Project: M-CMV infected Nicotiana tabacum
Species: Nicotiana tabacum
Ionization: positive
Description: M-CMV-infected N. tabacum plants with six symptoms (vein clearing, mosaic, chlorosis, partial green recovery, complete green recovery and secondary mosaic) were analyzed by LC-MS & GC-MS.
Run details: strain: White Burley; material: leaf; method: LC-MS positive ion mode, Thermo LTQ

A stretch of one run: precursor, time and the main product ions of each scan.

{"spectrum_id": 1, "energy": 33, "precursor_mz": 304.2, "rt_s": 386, "moz": [287.0, 199.1, 286.3], "h": [1.00, 0.20, 0.19]}

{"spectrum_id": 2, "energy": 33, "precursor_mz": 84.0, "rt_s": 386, "moz": [83.8, 82.9], "h": [1.00, 0.03]}

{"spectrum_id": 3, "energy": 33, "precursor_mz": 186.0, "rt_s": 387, "moz": [153.8, 169.1, 168.0, 167.1, 171.9, 110.0], "h": [1.00, 0.26, 0.23, 0.20, 0.18, 0.07]}

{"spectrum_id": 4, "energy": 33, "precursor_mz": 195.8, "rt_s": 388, "moz": [163.9, 163.1, 181.8], "h": [1.00, 0.09, 0.05]}

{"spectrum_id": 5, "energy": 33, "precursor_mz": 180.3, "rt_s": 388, "moz": [163.1, 134.0, 133.0, 135.1, 162.0, 132.0, 160.9, 148.0, 151.1], "h": [1.00, 0.85, 0.67, 0.22, 0.09, 0.08, 0.06, 0.04, 0.04]}

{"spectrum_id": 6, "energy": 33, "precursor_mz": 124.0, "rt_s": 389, "moz": [106.9, 123.8, 67.9], "h": [1.00, 0.49, 0.05]}

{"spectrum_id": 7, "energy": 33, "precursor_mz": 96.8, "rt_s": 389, "moz": [96.9, 95.9], "h": [1.00, 0.53]}

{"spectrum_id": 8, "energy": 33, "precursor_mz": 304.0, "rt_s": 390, "moz": [286.8, 199.1], "h": [1.00, 0.20]}

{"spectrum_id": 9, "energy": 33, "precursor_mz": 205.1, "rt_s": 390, "moz": [187.1, 186.1, 170.0, 149.0, 169.0, 188.0], "h": [1.00, 0.60, 0.25, 0.13, 0.10, 0.05]}

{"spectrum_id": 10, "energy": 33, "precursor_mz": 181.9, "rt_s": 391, "moz": [134.0, 133.0, 135.0, 150.0, 149.0, 163.1, 164.1, 136.0, 167.9, 162.1], "h": [1.00, 0.45, 0.41, 0.17, 0.11, 0.08, 0.08, 0.06, 0.04, 0.03]}

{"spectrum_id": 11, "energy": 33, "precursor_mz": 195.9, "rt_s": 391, "moz": [164.0, 163.3, 181.9], "h": [1.00, 0.09, 0.04]}

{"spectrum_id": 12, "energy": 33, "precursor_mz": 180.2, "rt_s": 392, "moz": [163.0, 134.1, 133.1, 135.0, 132.2, 162.0, 161.0, 147.8, 150.9], "h": [1.00, 0.94, 0.75, 0.25, 0.17, 0.10, 0.07, 0.04, 0.03]}
